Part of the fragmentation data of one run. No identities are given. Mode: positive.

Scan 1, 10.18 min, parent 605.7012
285.0222:3 318.7093:6 351.9758:6 381.8656:3 405.2142:4 423.0531:4 437.0145:100 446.8656:4 507.3966:3 522.2051:5 525.0229:4 558.1707:3 561.3322:10 585.4277:3 586.2833:11 587.2361:4 588.1771:5 589.1782:6

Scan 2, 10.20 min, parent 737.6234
267.0155:16 268.9293:23 278.9919:18 329.2004:16 368.9596:14 457.0532:14 480.1153:100 483.0074:21 484.1039:16 569.1935:26 631.0841:14 645.1638:15 696.2100:22 718.4363:29 719.3345:60 720.1509:16 720.4576:23 721.3576:22

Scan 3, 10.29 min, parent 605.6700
177.9904:19 222.0529:21 374.0843:21 380.1512:30 380.7833:30 380.9724:21 429.0222:22 436.9362:32 523.0496:20 529.1141:38 544.1151:21 546.1467:34 550.1785:35 564.0726:28 587.1235:57 587.3136:39 588.2451:100 594.6154:21

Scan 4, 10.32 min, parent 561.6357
305.0219:56 332.9934:46 336.9905:44 338.9904:56 383.0568:47 392.8672:47 393.9593:41 396.8656:40 479.7833:48 499.3368:48 524.2178:59 524.4578:40 527.2113:42 531.4917:100 534.9285:51 539.6838:42 543.0556:87 545.3316:64

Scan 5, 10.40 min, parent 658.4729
282.1138:6 285.1376:5 286.0798:4 338.7406:3 349.9917:3 377.8664:3 411.0095:4 411.8928:6 436.3036:4 584.2403:57 585.2219:34 598.2723:4 610.2722:5 639.2617:11 640.3028:100 640.8712:7 641.2814:41 642.3584:5

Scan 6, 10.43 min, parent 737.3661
235.0219:21 254.9958:20 268.9668:29 296.9961:21 299.0468:29 314.8990:21 396.9019:23 435.9742:19 480.1802:100 481.0187:28 542.3359:25 560.1780:21 594.1780:30 693.3198:27 719.4250:78 720.3534:19 735.4233:45 737.3629:22

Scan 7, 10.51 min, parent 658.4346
264.9736:36 316.1483:59 357.1161:29 394.9930:80 397.1469:30 407.9593:31 421.0845:29 535.1469:44 558.9741:33 570.0547:35 571.0596:32 576.9958:81 614.2433:37 639.9579:64 640.4465:77 641.2263:100 641.4511:73 642.3982:33

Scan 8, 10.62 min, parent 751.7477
288.1155:2 551.0869:2 569.1879:100 570.1871:29 571.1996:6 663.3182:3 709.3630:4 732.6199:3 733.3113:3 734.4575:5 735.6484:2

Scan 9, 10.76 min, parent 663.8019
449.1744:3 461.0847:3 462.1186:2 481.1017:100 482.1025:31 483.0789:6 523.0886:2 543.0223:3 551.1864:5 552.1559:4 601.2441:2 607.3299:11 608.2096:3 645.2847:3

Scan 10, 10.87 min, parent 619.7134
337.0221:8 378.9803:10 380.1378:20 382.8969:7 394.9284:7 417.0530:7 418.9592:7 423.1477:62 424.1225:10 435.8465:9 437.0302:100 438.0020:21 447.0534:10 522.2784:15 532.3035:16 600.3177:14 600.5438:10 602.1155:8

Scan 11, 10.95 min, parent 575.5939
294.1157:19 329.9594:41 331.8368:23 353.0798:30 378.9059:23 392.9961:95 411.0706:37 411.8444:33 430.1156:18 455.1596:100 456.1530:25 492.3721:20 514.8668:51 556.1238:23 557.2057:35 558.1661:34 558.9083:28 574.0532:20

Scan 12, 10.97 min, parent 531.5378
207.9594:12 238.9031:23 334.7717:14 348.9551:53 377.1467:16 397.0219:15 401.2094:11 411.0929:100 412.1020:35 412.4333:12 413.0530:10 428.0403:17 451.0928:28 460.2095:13 469.7092:14 500.0844:11 512.2301:12 514.3588:10

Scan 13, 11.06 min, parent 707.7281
407.9921:39 408.9283:32 428.9192:84 430.0827:33 445.9908:40 487.1502:75 565.4662:100 566.4120:30 587.3065:29 588.4259:28 609.3032:28 650.2874:30 660.9913:29 662.1285:35 663.3379:38 689.3773:93 690.6127:39 700.2415:34

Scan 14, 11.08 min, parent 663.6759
369.0034:22 394.9448:44 396.0101:12 416.8035:8 449.1229:52 449.9640:20 450.2231:11 467.0719:14 495.0898:10 523.2728:10 543.2487:100 544.4353:20 545.2329:11 551.2195:24 607.2610:30 645.2537:46 646.3282:21 647.4001:8

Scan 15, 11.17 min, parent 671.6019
294.1199:30 346.1751:14 373.1188:15 374.0918:11 391.1581:35 399.0729:10 417.0055:10 431.1635:16 432.1381:52 433.0496:12 449.1202:9 475.1449:100 476.1532:28 477.1960:10 493.0994:9 613.2274:24 614.2618:9 653.4124:9

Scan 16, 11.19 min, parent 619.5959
226.9594:6 273.9906:4 308.9184:8 391.1407:9 455.1782:7 487.0531:5 499.2560:100 500.2185:54 501.2276:5 521.2473:4 539.2660:27 540.2340:5 558.3031:5 559.1892:4 565.2758:5 600.3097:6 601.2525:18 602.1744:9

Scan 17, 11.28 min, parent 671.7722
294.1318:35 346.0499:9 371.0615:10 373.0674:29 391.1110:25 392.1004:9 417.0604:14 431.1035:19 432.1165:41 433.1396:20 449.2102:10 459.1017:80 460.0796:14 475.1420:100 476.1735:30 493.1638:17 613.2956:24 614.2889:9

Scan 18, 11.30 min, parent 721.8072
397.0763:3 523.0350:3 525.1390:100 526.1075:37 527.1758:9 546.2769:2 549.3344:2 606.9283:3 615.3594:2 637.9780:2 639.2930:5 640.3735:3 640.9006:2 702.2870:3 703.3582:3 704.3122:2 705.0085:3 705.4160:5

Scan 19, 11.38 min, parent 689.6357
199.0830:4 259.0936:7 334.0182:2 389.1913:2 391.1466:4 395.0171:100 396.0082:16 417.1585:4 449.1522:12 450.2132:3 457.1293:13 458.1770:3 475.1689:66 476.1206:16 493.1724:30 494.1561:5 671.3120:46 672.3301:15

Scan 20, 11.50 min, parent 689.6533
198.9820:3 259.0928:8 391.0895:4 394.9963:100 396.0205:12 417.0505:2 449.1488:8 450.1623:4 457.0904:6 458.0950:2 467.1880:3 475.1243:55 476.1316:17 492.4659:3 493.1377:30 494.1136:5 671.3033:42 672.2490:16

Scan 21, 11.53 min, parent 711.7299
416.9636:24 417.9178:3 431.0833:28 432.1310:7 471.1303:6 489.1543:100 490.1592:20 491.0974:3 515.1322:3 516.1761:3 533.2739:2 629.2971:2 630.2393:2 656.1322:5 667.3237:2 692.5642:3 693.2368:3 694.4481:4

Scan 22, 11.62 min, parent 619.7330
436.9606:2 455.0219:3 484.9920:12 486.0423:4 601.1907:100 602.1813:38 603.2582:9

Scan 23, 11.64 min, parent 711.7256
416.9784:25 431.0992:28 434.6819:11 472.0808:24 473.0194:17 489.1372:100 490.1143:19 636.3127:11 637.5349:15 638.3964:57 655.3928:11 656.2014:12 664.2671:14 665.3307:32 666.2859:15 692.6138:17 693.3794:17 694.3759:67

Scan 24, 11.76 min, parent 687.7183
282.2323:2 389.0784:2 407.1026:33 408.1746:5 416.9556:14 417.9550:5 447.1579:8 448.1728:4 465.1694:100 466.1626:25 467.1755:2 491.1356:5 611.2529:2 667.6381:32 668.6288:8 669.3380:17 670.3566:8 671.2336:2

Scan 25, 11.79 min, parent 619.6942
337.0652:3 436.9333:3 485.0527:20 486.0282:6 499.2027:5 536.0192:4 538.9813:3 600.3480:2 601.1915:100 602.1812:38 603.2173:14

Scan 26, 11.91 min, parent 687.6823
391.2614:5 392.9870:4 407.0997:19 408.0225:8 416.9961:14 431.1534:5 447.1620:4 465.1679:59 515.3127:8 620.7401:4 629.3489:5 649.4272:5 650.6483:8 667.6309:85 668.6268:100 669.3729:22 669.6133:9 670.4039:8

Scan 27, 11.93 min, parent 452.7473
172.1351:9 184.0599:6 310.2499:14 311.1879:4 312.2495:100 313.2764:26 314.1334:3 352.2410:3 373.1156:2 435.0318:3 436.1935:4

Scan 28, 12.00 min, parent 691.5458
199.0141:3 390.9850:2 393.1648:5 395.0076:100 395.9742:16 419.0504:5 451.1788:17 452.1401:4 459.1547:3 477.1636:99 478.1788:28 495.1652:28 496.1457:3 551.3928:3 673.3182:43 674.3560:18

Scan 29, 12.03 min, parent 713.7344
416.9521:10 418.0244:5 419.7093:3 433.0748:23 433.9786:3 434.1639:2 473.1752:3 490.1875:2 491.2058:100 492.2675:24 493.1806:5 517.2108:5 535.1567:3 694.3380:6 695.6467:4 696.3064:7 696.4922:5 697.5063:3

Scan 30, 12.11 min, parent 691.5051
394.9878:100 396.0181:14 419.0714:12 451.1942:19 452.1134:14 477.0807:74 477.2705:13 477.9604:13 478.1534:20 495.1467:24 495.4028:17 549.4382:49 551.3569:47 559.3605:9 563.2053:12 608.2963:11 673.2084:51 674.3724:16

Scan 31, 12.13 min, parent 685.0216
282.1492:4 630.6226:4 648.6439:10 649.6348:5 666.6564:100 667.5768:50 668.6042:12

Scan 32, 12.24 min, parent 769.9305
294.9592:20 308.9890:60 311.0217:13 325.0684:25 341.1450:15 413.0157:14 489.1864:29 490.1711:15 513.1608:32 514.2005:20 515.1747:100 531.2838:13 597.3615:18 599.4987:16 750.4348:40 751.3356:23 751.5692:22 752.4482:32

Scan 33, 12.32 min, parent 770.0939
487.1346:8 489.1855:39 490.2646:8 496.1574:5 513.2162:47 514.1852:19 515.2400:100 573.4199:7 577.4261:7 597.4597:24 598.3572:7 599.4595:17 688.2993:16 722.3938:6 723.3304:6 750.4634:6 751.6252:6 753.5402:7

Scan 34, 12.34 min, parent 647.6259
290.8701:24 346.9563:38 348.0763:17 385.0551:57 393.0100:49 441.0312:100 475.1234:16 564.9886:29 585.4152:88 586.3076:62 591.3197:61 592.3403:25 593.1713:21 628.2924:18 629.2407:26 629.6503:24 630.4253:43 631.3984:42

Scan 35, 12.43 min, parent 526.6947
255.0644:5 270.1379:93 271.1526:16 283.1152:100 284.0410:8 284.2224:4 285.1231:2 297.1210:6 298.0938:5 299.7075:2 327.0089:5 509.2330:4 511.4292:2

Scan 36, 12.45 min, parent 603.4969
306.0007:24 325.0325:20 341.0476:23 349.0832:17 417.2419:17 432.0844:32 441.0983:35 462.9907:24 483.0757:18 506.1780:26 520.0846:35 520.9693:100 521.9307:19 536.3656:18 573.4283:19 584.1608:24 585.4155:18 586.4703:25

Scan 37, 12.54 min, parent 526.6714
270.1486:49 271.2251:13 283.1445:100 284.2213:15 285.2107:4 298.3072:7 300.8051:6 304.1468:5 327.0327:10 367.1465:5 405.0399:4 443.0232:4 445.8677:4 462.8029:4 465.0194:24 466.1002:8 508.3295:4 509.2574:10

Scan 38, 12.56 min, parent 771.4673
489.2380:24 490.2158:14 513.2113:38 514.1941:12 515.2454:93 516.2518:33 517.2729:14 527.1583:5 573.3887:7 597.3934:17 598.4552:11 599.4712:17 600.4445:6 629.4508:6 727.5104:5 752.4489:9 753.2609:7 754.5525:100

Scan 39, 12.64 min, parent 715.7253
283.0809:5 416.9630:18 433.0871:18 434.0969:8 435.1166:33 436.1273:7 444.8698:4 461.0883:6 475.1432:7 493.2039:100 494.2061:40 495.2154:4 519.2241:4 572.3932:3 633.2979:3 697.3660:3 698.3614:3 699.3398:3

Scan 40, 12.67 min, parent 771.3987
487.2622:6 489.1948:23 490.2682:8 513.2869:20 514.2442:7 515.2617:64 516.2515:18 517.2275:9 597.4630:20 598.3873:9 599.3657:12 599.5442:4 696.4581:10 697.4243:5 751.6002:6 752.4956:16 753.4830:14 754.5104:100

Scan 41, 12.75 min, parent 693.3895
310.0454:2 390.8967:2 395.0317:3 459.0331:4 461.0643:16 462.1322:4 479.0935:3 577.9426:2 579.2108:78 580.1675:49 581.2220:13 611.2596:100 612.1965:54 613.1825:16 689.5101:3

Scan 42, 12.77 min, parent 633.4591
467.0428:2 499.1040:6 601.2217:100 602.1736:41 603.1784:10

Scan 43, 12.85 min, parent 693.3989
393.0862:51 411.1339:29 462.0323:20 497.1315:36 513.0629:21 550.4332:20 551.4034:51 552.3429:38 553.4145:22 567.3094:27 580.1578:85 581.0912:20 611.1920:50 612.2217:100 613.0901:26 673.3739:28 676.4287:22 691.4554:67

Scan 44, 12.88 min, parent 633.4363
293.0983:4 318.0344:9 319.0806:4 320.1250:10 334.0521:12 336.1376:8 435.0997:7 436.1084:3 499.0518:6 551.2889:10 572.2712:5 587.0227:4 601.1952:100 602.2355:28 603.1987:9 613.3434:5 614.3788:5 631.3765:21

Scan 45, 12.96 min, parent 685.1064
282.1382:3 648.5931:9 649.6440:4 666.6505:100 667.5934:44 668.6291:12

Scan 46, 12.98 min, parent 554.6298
270.1178:92 271.2017:8 283.1904:33 284.2215:11 297.2168:14 298.2212:56 299.0461:21 311.1935:100 312.1443:39 327.0449:7 344.1154:7 495.1786:6 508.0420:18 508.2834:6 509.2039:13 535.4259:11 537.0444:6 537.3910:18

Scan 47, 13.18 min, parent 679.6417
226.9943:6 267.0472:4 298.1566:6 309.1257:10 399.1201:29 400.0395:7 457.1654:100 458.1223:25 483.1148:5 491.2244:7 505.1692:10 506.1536:7 538.2885:5 637.4769:5 660.6638:4 661.4101:5 662.4567:6 677.4615:15

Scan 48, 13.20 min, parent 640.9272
255.0262:3 283.1238:100 284.0833:21 285.1072:3 311.1228:3 361.0478:9 419.1212:44 420.1229:15 463.1940:4 507.0847:3 557.1809:6 559.2078:4 583.2715:3 593.3375:3 603.1870:3 622.2386:5 623.1571:4 639.3063:3

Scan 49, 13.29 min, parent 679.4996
283.1320:33 309.0274:28 338.1795:25 408.9260:25 453.2015:25 455.0783:25 457.1781:40 506.2978:34 537.3359:44 538.3308:34 567.4702:42 623.3039:28 624.1784:25 633.2736:32 649.1476:35 661.3335:65 676.2094:26 677.4990:100

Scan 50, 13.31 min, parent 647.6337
234.9341:8 272.9261:9 290.9136:9 328.9610:8 346.9995:20 385.0125:36 386.0868:8 441.0553:100 442.1215:17 449.1389:6 479.3169:7 536.2372:9 564.2263:7 591.3014:64 592.3281:28 628.4606:8 630.4457:6 645.5770:7

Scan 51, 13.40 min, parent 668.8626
283.1259:86 284.1326:15 311.1322:100 312.1476:21 386.2611:2 664.3024:3

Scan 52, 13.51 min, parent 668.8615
261.0072:4 265.0218:5 283.0979:72 311.1501:100 312.1479:13 313.2227:5 359.1215:5 373.0250:5 383.9882:6 413.3655:6 499.1520:4 515.2096:4 539.0865:6 585.1788:12 587.1488:10 623.2626:9 623.5347:8 632.4182:5

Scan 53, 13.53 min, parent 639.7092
215.9037:18 283.0935:95 284.0310:29 284.9984:23 307.1857:15 311.1526:100 312.2233:25 328.9642:18 371.0084:17 415.1354:21 443.0007:33 579.2728:18 593.4014:27 608.5533:15 609.2291:16 621.2891:19 622.4064:15 623.1545:25

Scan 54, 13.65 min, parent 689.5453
265.0692:6 292.9153:9 424.9889:7 450.0859:6 494.9625:6 504.0532:6 507.2321:100 508.1661:19 509.1541:8 516.2307:7 517.1917:10 563.1630:23 564.2338:7 591.5239:6 603.2496:29 605.1776:7 669.6948:13 687.5126:22

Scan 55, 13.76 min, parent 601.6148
289.9592:27 313.3636:41 387.4282:35 410.1783:32 414.9411:65 418.9710:45 420.9911:27 431.0845:47 443.9177:28 485.1467:46 499.9930:28 527.4932:33 543.1934:73 545.2083:56 547.3330:43 582.3523:75 583.3134:100 599.4282:28

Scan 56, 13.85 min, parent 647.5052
262.9757:15 285.1097:4 333.9602:5 418.9424:46 420.0697:8 462.0843:5 463.1237:11 513.1789:50 514.1783:23 518.1409:4 559.3331:4 563.0372:7 564.2179:6 565.2802:8 599.4236:5 627.6314:5 629.2917:17 645.4160:100

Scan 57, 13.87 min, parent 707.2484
491.0977:2 505.1363:6 551.1746:3 587.3079:2 607.2870:12 625.3240:100 626.2808:48 627.2677:7 628.3224:4 659.3383:2 663.3480:10 688.6327:2 693.2372:3 701.3818:4 702.4983:2 703.5313:7 705.5023:14

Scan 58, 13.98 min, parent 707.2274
283.2604:9 375.1209:11 453.0540:14 484.2277:10 551.1746:9 607.3054:48 623.2335:25 623.4450:17 624.0869:9 624.4153:17 625.2474:19 626.0791:17 626.2874:15 663.4064:100 689.3359:11 693.2735:10 705.3987:97 705.6388:13

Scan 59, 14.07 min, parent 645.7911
379.0805:43 405.0530:73 414.8660:43 425.0061:46 434.2411:47 448.2103:49 501.2973:66 515.2362:75 517.1338:48 563.1730:77 564.0428:100 565.0344:46 583.2678:52 601.7102:54 627.1690:98 627.6089:47 628.2598:56 629.3969:97

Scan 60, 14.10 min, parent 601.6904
186.9594:7 211.0534:10 247.0842:7 282.0530:7 319.1469:8 334.0536:8 348.0532:7 373.0217:10 414.9438:11 449.1469:8 499.4344:7 529.2774:7 559.2094:8 564.4374:14 573.4594:7 582.3964:100 583.3882:54 584.2319:19

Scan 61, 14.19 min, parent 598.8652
327.0191:16 394.1141:19 418.9662:20 425.0831:17 475.1113:46 476.1648:62 516.3960:22 516.6235:16 516.8667:40 517.2605:66 517.5621:23 517.8232:27 518.1885:100 519.1060:16 579.2369:30 580.1538:18 580.3615:20 581.2588:37

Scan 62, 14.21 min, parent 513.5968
176.9591:23 228.1781:19 228.8658:15 235.1456:9 258.1476:10 284.9742:37 326.2097:31 327.0687:34 411.0223:14 420.3661:22 467.2405:13 471.1471:17 490.3053:46 493.1900:50 495.1227:70 496.1616:100 497.1788:49 511.2715:10

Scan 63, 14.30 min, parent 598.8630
187.1161:11 298.0917:10 300.1939:9 311.1465:19 342.0365:9 343.0123:10 366.0608:16 394.1487:53 414.3862:14 469.2854:9 470.3086:14 476.0690:11 552.4691:10 553.2554:14 570.3771:18 580.3436:100 581.3803:34 582.4545:24

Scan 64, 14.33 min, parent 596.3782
255.0095:18 259.0224:15 304.2092:16 311.1592:27 313.0937:15 341.0692:21 342.1182:41 343.9282:19 394.0979:37 472.1776:20 474.9408:22 507.3109:15 517.0890:33 552.3049:41 570.4169:27 579.3842:41 580.3589:100 581.4282:18

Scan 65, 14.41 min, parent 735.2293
385.1514:31 386.0640:6 501.2170:66 502.2191:25 517.0713:3 518.3036:3 519.1949:60 519.9893:9 520.2111:15 533.1592:4 635.3745:5 652.1811:3 652.4771:6 653.2834:100 654.3386:33 655.0234:5 655.3105:5 731.5550:3

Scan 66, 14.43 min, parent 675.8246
284.9764:37 384.0885:18 388.9369:79 389.8492:11 418.9509:49 419.9415:20 436.9456:14 502.2365:11 541.2444:100 542.2374:31 555.4166:10 592.1124:14 593.2205:19 594.2711:10 645.2779:12 657.3812:52 658.2873:14 673.4005:42

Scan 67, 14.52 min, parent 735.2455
226.9597:9 385.1074:10 435.1783:10 501.1473:12 502.0869:21 502.2782:10 519.2266:12 520.1962:20 547.2719:9 652.9212:9 653.2427:19 653.7316:9 654.3229:58 655.2871:18 662.0224:9 715.4008:18 718.9595:12 733.5482:100

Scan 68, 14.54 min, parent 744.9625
551.2350:10 552.2655:4 607.3544:40 608.3046:26 609.3815:8 663.4252:100 664.3593:53 665.3278:23 666.3746:3 743.4527:2

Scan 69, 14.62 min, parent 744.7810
607.3009:16 608.2650:5 609.2778:2 663.3906:100 663.9382:4 664.3418:44 665.3401:19

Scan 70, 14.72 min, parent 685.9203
319.1779:39 320.9904:40 376.2403:37 414.9906:58 423.8975:32 424.1805:93 433.9592:89 452.9280:37 514.9589:38 561.3658:99 561.6891:42 603.2115:54 629.3348:44 641.5212:51 642.3340:36 667.1204:81 669.5536:76 683.5698:100

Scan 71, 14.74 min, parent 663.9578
495.1922:15 496.1308:11 497.1752:4 551.2312:72 552.2009:28 553.2308:4 607.2953:100 608.2483:31 609.3458:4

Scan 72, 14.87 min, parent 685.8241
350.9909:65 370.9934:100 371.4354:56 426.2717:50 454.0856:49 513.1785:95 545.3394:64 546.1950:49 598.2090:50 603.3257:86 605.2831:59 607.4114:47 616.4327:44 666.4592:42 667.2344:56 667.5258:70 683.3127:70 684.2469:56

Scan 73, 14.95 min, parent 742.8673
607.3056:13 608.3132:9 663.3943:100 664.3373:39 665.3469:3

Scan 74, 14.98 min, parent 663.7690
495.1085:22 496.1001:18 497.1223:5 497.5004:2 551.1836:82 552.2191:41 553.2717:3 582.3417:4 607.2762:100 607.7882:2 608.2782:27 608.4399:3 609.3618:4

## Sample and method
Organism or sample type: Fungi
Mass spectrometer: amaZon X
Preparation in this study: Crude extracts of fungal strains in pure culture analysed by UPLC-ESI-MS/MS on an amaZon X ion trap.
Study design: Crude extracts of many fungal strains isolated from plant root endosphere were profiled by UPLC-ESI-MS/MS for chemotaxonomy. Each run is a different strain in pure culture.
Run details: setting: root endosphere isolate; material: crude extract of pure fungal culture; method: UPLC-ESI-MS/MS, amaZon X
Data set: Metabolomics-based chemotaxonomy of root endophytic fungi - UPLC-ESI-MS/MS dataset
